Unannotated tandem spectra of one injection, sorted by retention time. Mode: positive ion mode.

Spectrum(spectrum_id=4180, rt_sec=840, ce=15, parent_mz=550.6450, peak_list=[(550.6443, 100.00), (541.5604, 2.22), (398.1307, 2.22), (311.0722, 2.28), (298.3558, 3.54), (298.3463, 11.68), (283.2637, 3.65), (199.8125, 2.87), (198.0765, 2.16), (126.1216, 2.75)])

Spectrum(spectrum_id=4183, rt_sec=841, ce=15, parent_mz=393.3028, peak_list=[(393.3043, 100.00), (363.0970, 10.36), (349.2182, 10.66), (342.3281, 10.07), (200.1161, 12.44), (157.0961, 14.22), (150.0995, 11.55), (150.0219, 11.55), (111.0642, 11.85), (56.0513, 13.92)])

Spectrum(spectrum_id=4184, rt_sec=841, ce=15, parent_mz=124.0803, peak_list=[(124.0812, 100.00), (101.8178, 26.86), (84.5098, 65.67)])

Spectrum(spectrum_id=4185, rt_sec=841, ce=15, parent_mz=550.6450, peak_list=[(550.6449, 100.00), (485.2949, 3.50), (398.3052, 2.15), (298.3555, 2.12), (298.3440, 12.76), (225.0669, 1.94), (184.1991, 2.10), (175.0578, 2.75), (135.0762, 3.12), (129.0486, 3.29)])

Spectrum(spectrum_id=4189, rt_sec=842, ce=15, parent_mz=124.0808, peak_list=[(114.8548, 52.75), (107.0532, 50.00), (98.0641, 100.00), (68.0420, 41.66)])

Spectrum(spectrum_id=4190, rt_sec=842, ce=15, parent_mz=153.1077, peak_list=[(153.1083, 88.38), (141.0625, 53.47), (136.0816, 62.79), (126.0936, 69.78), (114.0980, 32.57), (113.9569, 38.70), (112.0816, 100.00), (111.0729, 37.21), (110.0738, 100.00), (97.0712, 53.47)])

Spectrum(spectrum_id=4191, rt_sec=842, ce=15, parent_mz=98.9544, peak_list=[(72.2415, 100.00)])

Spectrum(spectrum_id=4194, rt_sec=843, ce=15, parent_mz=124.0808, peak_list=[(124.0808, 41.67), (108.0644, 100.00), (107.0566, 38.89), (83.0533, 47.22), (83.0397, 94.43)])

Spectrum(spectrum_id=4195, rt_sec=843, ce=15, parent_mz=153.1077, peak_list=[(153.1042, 19.25), (151.0530, 19.25), (124.9414, 19.25), (120.0385, 31.27), (119.0543, 46.92), (115.9748, 57.76), (113.9546, 46.92), (112.0837, 79.93), (112.0796, 100.00), (72.9295, 39.70)])

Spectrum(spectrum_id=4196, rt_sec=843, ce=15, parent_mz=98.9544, peak_list=[(64.7206, 100.00)])

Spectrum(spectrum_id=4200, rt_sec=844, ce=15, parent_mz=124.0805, peak_list=[(124.0777, 38.45), (86.0295, 82.03), (83.0540, 100.00), (59.0842, 51.27)])

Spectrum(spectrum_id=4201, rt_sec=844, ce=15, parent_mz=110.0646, peak_list=[(110.0657, 72.07), (104.0711, 64.70), (81.0379, 43.65), (70.0584, 100.00)])

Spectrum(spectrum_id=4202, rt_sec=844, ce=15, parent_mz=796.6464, peak_list=[(796.6455, 34.67), (506.3426, 3.51), (228.1986, 5.22), (227.1976, 100.00), (221.0240, 2.04), (57.0630, 3.66)])

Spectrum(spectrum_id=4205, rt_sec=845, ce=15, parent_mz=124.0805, peak_list=[(109.0776, 73.10), (109.0694, 61.28), (80.0250, 100.00)])

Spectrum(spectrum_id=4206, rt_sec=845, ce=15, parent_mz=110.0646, peak_list=[(110.0653, 100.00), (98.9534, 30.15), (97.9480, 36.50), (81.0391, 23.80), (70.0597, 30.15)])

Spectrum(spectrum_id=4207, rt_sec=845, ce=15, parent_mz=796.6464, peak_list=[(796.6465, 46.12), (777.6769, 3.02), (718.2889, 2.46), (575.0803, 2.29), (228.1999, 23.07), (227.1976, 100.00)])

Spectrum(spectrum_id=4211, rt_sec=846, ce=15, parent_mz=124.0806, peak_list=[(124.0783, 100.00), (109.0707, 34.06), (84.0742, 65.97), (83.0523, 61.72), (82.0584, 43.75), (69.9260, 34.06)])

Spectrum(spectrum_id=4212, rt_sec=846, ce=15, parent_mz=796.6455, peak_list=[(796.6482, 31.30), (759.3033, 2.24), (520.4929, 3.32), (228.2022, 4.84), (228.1968, 3.55), (227.9423, 2.53), (227.1982, 100.00), (64.0383, 2.44)])

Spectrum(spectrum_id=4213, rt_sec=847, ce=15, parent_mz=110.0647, peak_list=[(110.0633, 100.00), (98.9536, 46.83), (97.0572, 18.98), (74.2388, 21.52)])

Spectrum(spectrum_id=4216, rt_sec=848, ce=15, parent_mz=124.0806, peak_list=[(124.0818, 100.00), (107.0542, 52.29), (70.0591, 58.45)])

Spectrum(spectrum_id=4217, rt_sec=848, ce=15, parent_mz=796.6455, peak_list=[(796.6464, 36.13), (751.5651, 2.68), (719.3691, 2.58), (698.2283, 2.44), (614.4830, 3.20), (489.1551, 3.62), (228.2004, 22.08), (227.1981, 100.00), (83.0787, 3.48)])

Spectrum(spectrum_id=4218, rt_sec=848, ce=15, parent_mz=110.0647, peak_list=[(110.0614, 46.80), (98.9549, 31.92), (72.0707, 100.00)])

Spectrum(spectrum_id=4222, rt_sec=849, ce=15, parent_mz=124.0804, peak_list=[(124.0798, 55.27), (108.0597, 100.00), (108.0474, 50.00), (95.0261, 44.73), (84.0747, 52.62)])

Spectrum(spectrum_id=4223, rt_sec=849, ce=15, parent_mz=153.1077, peak_list=[(153.1074, 100.00), (122.0642, 29.35), (114.0940, 20.65), (112.0786, 25.00), (97.0555, 16.31)])

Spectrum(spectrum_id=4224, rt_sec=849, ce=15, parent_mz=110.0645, peak_list=[(110.0645, 100.00), (101.9549, 42.53), (93.0372, 57.47), (86.9322, 21.84), (72.9312, 21.84)])

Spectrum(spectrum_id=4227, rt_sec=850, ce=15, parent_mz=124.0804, peak_list=[(110.0768, 100.00), (70.2955, 39.48), (55.0476, 65.77)])

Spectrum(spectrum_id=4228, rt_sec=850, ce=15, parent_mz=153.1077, peak_list=[(151.0463, 71.88), (135.0872, 65.62), (123.0680, 96.88), (113.1033, 43.75), (112.0804, 100.00), (85.0693, 86.96)])

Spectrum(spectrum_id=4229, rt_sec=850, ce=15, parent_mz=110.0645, peak_list=[(110.0659, 100.00), (100.9485, 29.42), (98.9530, 87.06)])

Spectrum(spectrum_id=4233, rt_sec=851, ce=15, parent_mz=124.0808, peak_list=[(115.8408, 100.00), (107.4969, 64.79), (96.6034, 53.12), (96.0714, 75.00), (77.2109, 43.75)])

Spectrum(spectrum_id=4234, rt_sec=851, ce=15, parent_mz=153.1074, peak_list=[(113.0847, 23.89), (111.0728, 20.28), (110.0617, 47.78), (96.0631, 100.00), (82.0329, 23.89), (77.9819, 24.78), (70.0604, 30.93)])

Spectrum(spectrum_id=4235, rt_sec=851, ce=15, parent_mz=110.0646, peak_list=[(110.0671, 100.00), (96.0725, 87.50), (83.7979, 67.48)])

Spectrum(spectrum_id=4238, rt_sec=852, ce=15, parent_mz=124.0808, peak_list=[(124.0792, 54.54), (80.0399, 50.00), (69.0378, 100.00)])

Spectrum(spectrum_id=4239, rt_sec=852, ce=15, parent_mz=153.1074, peak_list=[(153.1107, 100.00), (153.1057, 23.01), (136.0814, 45.83), (128.0575, 57.91), (112.0794, 38.60), (111.0843, 54.88), (97.1246, 55.47), (95.0509, 74.46), (72.0733, 45.83), (70.0588, 96.48)])

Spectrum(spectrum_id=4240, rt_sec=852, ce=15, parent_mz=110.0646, peak_list=[(110.0650, 27.44), (96.0486, 100.00), (81.5657, 66.65)])

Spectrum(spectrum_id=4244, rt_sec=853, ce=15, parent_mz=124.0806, peak_list=[(124.0815, 39.99), (124.0772, 72.85), (112.8489, 38.45), (85.0686, 82.03), (70.0580, 100.00)])

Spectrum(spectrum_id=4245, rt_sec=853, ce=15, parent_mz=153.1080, peak_list=[(153.1086, 98.14), (137.0728, 53.71), (135.0863, 94.43), (126.0965, 70.36), (123.9333, 40.75), (120.0586, 57.08), (112.0887, 50.00), (110.0651, 79.64), (99.0588, 77.78), (88.8705, 100.00)])

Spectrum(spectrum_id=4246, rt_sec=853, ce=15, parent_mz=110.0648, peak_list=[(110.0653, 92.71), (70.0586, 100.00)])

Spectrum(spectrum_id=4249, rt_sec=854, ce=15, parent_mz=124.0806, peak_list=[(124.0799, 100.00), (106.0303, 26.98), (97.0334, 44.95)])

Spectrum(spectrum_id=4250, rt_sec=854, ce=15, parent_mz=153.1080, peak_list=[(153.1112, 45.61), (153.1056, 45.61), (112.0816, 97.17), (112.0757, 100.00), (111.0728, 60.55), (71.9465, 28.49)])

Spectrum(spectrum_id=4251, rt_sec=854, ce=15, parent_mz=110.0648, peak_list=[(110.0661, 52.69), (96.9548, 70.61), (93.9704, 41.19), (81.9307, 58.84), (70.0598, 100.00)])

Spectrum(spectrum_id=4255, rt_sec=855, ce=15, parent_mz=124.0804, peak_list=[(111.0716, 54.05), (107.0555, 100.00)])

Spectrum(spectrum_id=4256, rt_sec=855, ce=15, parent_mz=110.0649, peak_list=[(101.6259, 74.32), (97.4570, 25.68), (97.0562, 25.68), (71.1357, 31.08), (70.0574, 100.00)])

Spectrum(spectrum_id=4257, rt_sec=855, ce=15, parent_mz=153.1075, peak_list=[(153.1104, 44.12), (153.1063, 49.37), (141.0646, 76.07), (109.0685, 71.73), (107.0566, 34.79), (98.0641, 100.00)])

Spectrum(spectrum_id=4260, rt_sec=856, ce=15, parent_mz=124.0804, peak_list=[(124.0787, 100.00), (86.4516, 59.38), (86.2180, 90.62), (84.0702, 84.28)])

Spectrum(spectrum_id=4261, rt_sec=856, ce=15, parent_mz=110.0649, peak_list=[(70.0586, 58.89), (64.7895, 100.00)])

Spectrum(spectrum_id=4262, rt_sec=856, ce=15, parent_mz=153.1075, peak_list=[(153.1104, 58.06), (153.1060, 33.67), (114.0969, 34.59), (112.0794, 44.46), (112.0694, 73.63), (109.0703, 100.00), (107.0504, 41.67), (101.9690, 19.46), (96.0850, 36.13), (74.0753, 29.17)])

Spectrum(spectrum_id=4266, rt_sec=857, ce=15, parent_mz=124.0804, peak_list=[(124.0805, 100.00), (108.0614, 58.84), (68.0415, 29.42), (65.8916, 29.42), (59.0037, 43.14)])

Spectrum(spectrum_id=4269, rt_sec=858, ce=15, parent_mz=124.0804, peak_list=[(96.0487, 100.00), (69.3299, 95.21)])

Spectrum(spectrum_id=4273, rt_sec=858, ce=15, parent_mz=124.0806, peak_list=[(124.0812, 73.00), (111.8749, 18.98), (84.0752, 100.00), (84.0502, 25.54)])

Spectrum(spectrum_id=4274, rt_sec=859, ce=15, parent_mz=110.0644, peak_list=[(110.2083, 100.00)])

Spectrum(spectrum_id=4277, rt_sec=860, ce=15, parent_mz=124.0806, peak_list=[(124.0792, 100.00), (97.0705, 38.72)])

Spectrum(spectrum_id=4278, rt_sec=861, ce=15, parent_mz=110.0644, peak_list=[(110.0640, 100.00), (95.9443, 59.47), (94.7677, 69.53)])

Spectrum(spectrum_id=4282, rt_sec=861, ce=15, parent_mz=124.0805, peak_list=[(124.0778, 30.91), (107.0532, 41.82), (96.0594, 45.46), (83.0534, 39.99), (70.0591, 100.00)])

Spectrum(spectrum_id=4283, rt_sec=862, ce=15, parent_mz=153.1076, peak_list=[(127.0471, 30.37), (112.0802, 25.32), (103.0523, 63.28), (98.0620, 100.00), (96.0580, 72.17), (82.0594, 32.91)])

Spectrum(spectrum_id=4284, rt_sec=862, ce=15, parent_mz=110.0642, peak_list=[(110.0653, 83.45), (70.0604, 100.00), (69.1587, 44.51)])

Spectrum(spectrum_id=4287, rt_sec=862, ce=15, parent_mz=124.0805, peak_list=[(124.0820, 100.00), (114.8983, 42.85), (84.0748, 67.33), (84.0462, 42.50)])

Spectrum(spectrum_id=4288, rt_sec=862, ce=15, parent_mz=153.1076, peak_list=[(125.0452, 85.60), (97.0455, 100.00), (78.0265, 37.50)])

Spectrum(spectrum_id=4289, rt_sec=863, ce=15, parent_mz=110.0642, peak_list=[(110.0638, 76.66), (70.0567, 38.33), (63.8056, 100.00), (60.7064, 83.11), (51.2653, 41.65)])

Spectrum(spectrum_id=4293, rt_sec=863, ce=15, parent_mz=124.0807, peak_list=[(124.0771, 100.00), (110.0764, 43.99), (93.0308, 32.01), (84.9403, 36.01), (84.0753, 36.01)])

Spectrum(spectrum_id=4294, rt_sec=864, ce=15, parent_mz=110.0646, peak_list=[(110.0638, 67.72), (59.1364, 80.37), (52.1375, 100.00)])

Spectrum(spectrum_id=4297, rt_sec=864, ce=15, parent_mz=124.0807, peak_list=[(124.0810, 73.83), (96.3790, 100.00), (86.2060, 39.99)])

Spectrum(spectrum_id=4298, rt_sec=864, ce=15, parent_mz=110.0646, peak_list=[(110.0639, 55.57), (85.0674, 48.88), (57.7169, 100.00)])

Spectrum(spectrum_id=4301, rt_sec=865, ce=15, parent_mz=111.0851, peak_list=[(93.0372, 58.64), (89.3017, 100.00)])

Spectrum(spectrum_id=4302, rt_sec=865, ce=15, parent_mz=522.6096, peak_list=[(522.6116, 100.00), (471.2991, 4.00), (388.2924, 3.51), (381.2355, 2.32), (333.3137, 2.43), (287.9605, 2.27), (271.3168, 2.16), (270.3161, 2.36), (227.1963, 10.91), (85.9023, 2.16)])

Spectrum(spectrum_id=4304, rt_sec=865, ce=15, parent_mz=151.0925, peak_list=[(128.0553, 53.86), (113.0850, 43.58), (110.0661, 94.87), (108.0556, 84.62), (95.0546, 48.71), (67.0106, 100.00)])

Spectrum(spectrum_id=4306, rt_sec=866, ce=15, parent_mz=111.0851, peak_list=[(111.0846, 78.96), (69.4423, 100.00)])

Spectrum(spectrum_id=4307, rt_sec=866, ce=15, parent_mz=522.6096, peak_list=[(522.6115, 100.00), (512.8819, 4.26), (475.4692, 2.62), (437.2332, 2.98), (382.9658, 4.62), (298.3461, 6.93), (270.3220, 3.63), (269.1270, 2.21), (227.1973, 5.71), (216.8327, 2.31)])

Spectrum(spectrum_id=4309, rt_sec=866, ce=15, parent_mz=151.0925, peak_list=[(136.0813, 100.00), (123.0857, 25.80), (111.0682, 31.17), (110.0738, 37.63), (98.0684, 29.01), (96.0483, 31.17), (94.0573, 39.76), (93.0486, 16.13), (92.0419, 51.59)])

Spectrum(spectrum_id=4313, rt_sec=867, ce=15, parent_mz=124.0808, peak_list=[(124.0778, 63.33), (113.0502, 66.65), (64.4659, 100.00)])

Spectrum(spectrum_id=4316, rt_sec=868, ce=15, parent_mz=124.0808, peak_list=[(124.0802, 100.00), (93.9329, 28.56)])

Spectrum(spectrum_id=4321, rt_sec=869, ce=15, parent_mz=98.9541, peak_list=[(86.5620, 24.35), (52.7699, 100.00)])

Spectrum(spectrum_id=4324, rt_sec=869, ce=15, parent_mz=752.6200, peak_list=[(752.6149, 33.33), (747.7064, 2.72), (706.9219, 2.72), (687.7108, 2.87), (653.2994, 2.62), (590.4393, 3.12), (229.2013, 4.15), (228.2024, 13.68), (228.1972, 4.36), (227.1976, 100.00)])

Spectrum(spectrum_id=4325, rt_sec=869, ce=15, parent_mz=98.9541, peak_list=[(82.7906, 100.00)])

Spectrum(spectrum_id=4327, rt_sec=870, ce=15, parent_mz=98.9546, peak_list=[(88.9496, 44.78), (87.8864, 40.31), (84.0410, 67.19), (83.0135, 100.00), (77.9941, 71.63), (74.0867, 47.75), (73.0836, 47.75), (60.0085, 46.26), (58.9130, 80.62), (53.9025, 49.24)])

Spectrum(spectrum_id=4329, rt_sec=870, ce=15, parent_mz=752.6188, peak_list=[(752.6254, 14.87), (752.6077, 15.41), (501.7882, 2.33), (477.9691, 2.29), (456.8167, 2.42), (363.9241, 2.60), (333.9176, 2.60), (229.2005, 6.27), (228.2021, 15.37), (227.1977, 100.00)])

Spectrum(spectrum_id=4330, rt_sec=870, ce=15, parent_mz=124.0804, peak_list=[(107.0509, 100.00), (83.0533, 55.62), (51.0283, 34.90)])

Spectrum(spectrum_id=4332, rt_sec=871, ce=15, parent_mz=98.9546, peak_list=[(80.4143, 100.00)])

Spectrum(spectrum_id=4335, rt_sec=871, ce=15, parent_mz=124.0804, peak_list=[(112.3518, 100.00)])

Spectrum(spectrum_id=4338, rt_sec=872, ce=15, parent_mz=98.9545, peak_list=[(83.9776, 41.33), (76.0267, 58.64), (71.0215, 100.00), (71.0100, 41.33), (70.1041, 41.33), (63.0021, 49.34), (60.0593, 41.33), (55.9119, 70.65), (55.0017, 78.66), (50.0656, 53.32)])

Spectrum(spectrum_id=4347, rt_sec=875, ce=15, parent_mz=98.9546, peak_list=[(96.9656, 45.90), (88.9954, 84.62), (87.9975, 81.54), (87.0341, 100.00), (77.8895, 34.96), (73.0295, 47.41), (71.9984, 44.60), (66.9155, 58.45), (60.9998, 58.45), (56.9682, 69.24)])

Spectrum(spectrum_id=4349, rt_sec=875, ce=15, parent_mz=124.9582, peak_list=[(110.6671, 100.00), (80.9750, 57.52)])

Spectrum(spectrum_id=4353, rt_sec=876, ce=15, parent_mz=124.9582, peak_list=[(125.0840, 100.00)])

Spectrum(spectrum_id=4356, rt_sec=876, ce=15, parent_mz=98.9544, peak_list=[(92.0910, 100.00), (88.9943, 39.60), (87.9980, 60.35), (79.0103, 15.32), (78.9055, 18.18), (69.9650, 56.20)])

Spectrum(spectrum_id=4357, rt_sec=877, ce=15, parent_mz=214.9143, peak_list=[(200.8828, 50.63), (179.0738, 46.75), (158.8841, 71.44), (153.0007, 44.17), (140.9120, 39.92), (140.9074, 33.96), (134.9360, 70.12), (114.9109, 50.63), (114.8899, 35.06), (96.9203, 100.00)])

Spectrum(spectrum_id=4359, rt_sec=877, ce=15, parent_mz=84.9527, peak_list=[(62.7785, 100.00)])

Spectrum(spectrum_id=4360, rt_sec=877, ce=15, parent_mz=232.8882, peak_list=[(218.8974, 92.04), (202.1216, 61.91), (190.9076, 68.26), (187.0975, 79.35), (174.1001, 63.48), (173.0260, 69.82), (164.1205, 100.00), (163.0274, 66.65), (150.9768, 92.04), (133.9586, 63.48)])

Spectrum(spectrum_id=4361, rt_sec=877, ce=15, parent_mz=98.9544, peak_list=[(89.0196, 100.00)])

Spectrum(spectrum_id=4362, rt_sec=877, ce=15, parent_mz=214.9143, peak_list=[(202.1196, 100.00), (136.9189, 77.78), (133.0696, 37.18), (132.8957, 59.72), (119.0764, 34.72), (115.9581, 31.93), (100.0327, 40.28), (96.9214, 69.43), (90.0262, 35.64), (84.9534, 83.25)])

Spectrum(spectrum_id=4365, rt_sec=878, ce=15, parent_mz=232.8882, peak_list=[(172.9300, 47.53), (168.8758, 81.54), (167.9215, 53.86), (148.9995, 100.00), (144.0641, 73.83), (124.9192, 63.09), (123.0840, 49.22), (87.0198, 67.68), (84.9536, 62.60), (84.9509, 62.16)])

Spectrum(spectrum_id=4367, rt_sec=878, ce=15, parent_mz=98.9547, peak_list=[(69.9866, 59.38), (56.0839, 84.38), (56.0178, 100.00)])

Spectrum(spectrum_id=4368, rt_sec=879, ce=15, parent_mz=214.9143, peak_list=[(203.1290, 24.72), (186.1994, 33.72), (144.8599, 32.59), (140.9098, 100.00), (132.0731, 62.94), (124.8990, 58.45), (124.8914, 35.96), (116.9229, 31.20), (114.9456, 26.98), (79.1052, 40.45)])

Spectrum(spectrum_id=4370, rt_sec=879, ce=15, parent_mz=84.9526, peak_list=[(50.4334, 100.00)])

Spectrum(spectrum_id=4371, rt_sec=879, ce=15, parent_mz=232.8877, peak_list=[(201.0402, 61.52), (193.0456, 47.44), (179.0996, 48.71), (174.1220, 70.51), (173.9230, 46.14), (168.9009, 47.44), (146.0521, 100.00), (119.0550, 44.87), (115.0499, 48.71), (72.9287, 52.59)])

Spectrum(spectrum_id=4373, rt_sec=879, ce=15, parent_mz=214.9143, peak_list=[(202.1176, 53.86), (201.1073, 62.84), (191.8495, 38.45), (185.0316, 37.18), (168.0782, 48.71), (156.8841, 37.18), (147.0863, 57.71), (133.9252, 100.00), (133.0688, 75.63), (110.0642, 70.51)])

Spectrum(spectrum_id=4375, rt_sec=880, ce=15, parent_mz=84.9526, peak_list=[(78.9132, 92.58), (58.3225, 100.00)])

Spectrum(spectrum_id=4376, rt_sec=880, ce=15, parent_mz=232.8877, peak_list=[(225.8624, 20.20), (215.8215, 16.16), (194.9414, 42.43), (184.0754, 100.00), (153.0628, 35.35), (151.9572, 92.92), (150.9067, 26.27), (134.8954, 34.35), (132.8974, 21.22), (84.9524, 15.15)])

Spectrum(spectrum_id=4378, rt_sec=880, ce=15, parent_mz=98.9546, peak_list=[(87.9376, 68.02), (80.8923, 81.74), (69.9329, 77.88), (69.0891, 57.91), (62.0559, 100.00)])

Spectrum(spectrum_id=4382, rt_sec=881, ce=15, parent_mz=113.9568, peak_list=[(101.0678, 100.00), (89.9230, 32.01), (59.2693, 39.14)])

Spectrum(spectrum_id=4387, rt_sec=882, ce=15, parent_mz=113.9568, peak_list=[(104.9456, 31.49), (77.7068, 100.00)])

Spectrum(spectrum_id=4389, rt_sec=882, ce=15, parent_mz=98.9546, peak_list=[(93.3644, 19.20), (92.7276, 15.14), (80.8057, 40.41), (78.5525, 100.00), (74.3605, 17.21), (72.2033, 66.89), (71.4448, 14.58), (57.3944, 16.55), (54.4479, 17.83), (50.8602, 17.21)])

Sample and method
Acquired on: Waters SYNAPT G2-S
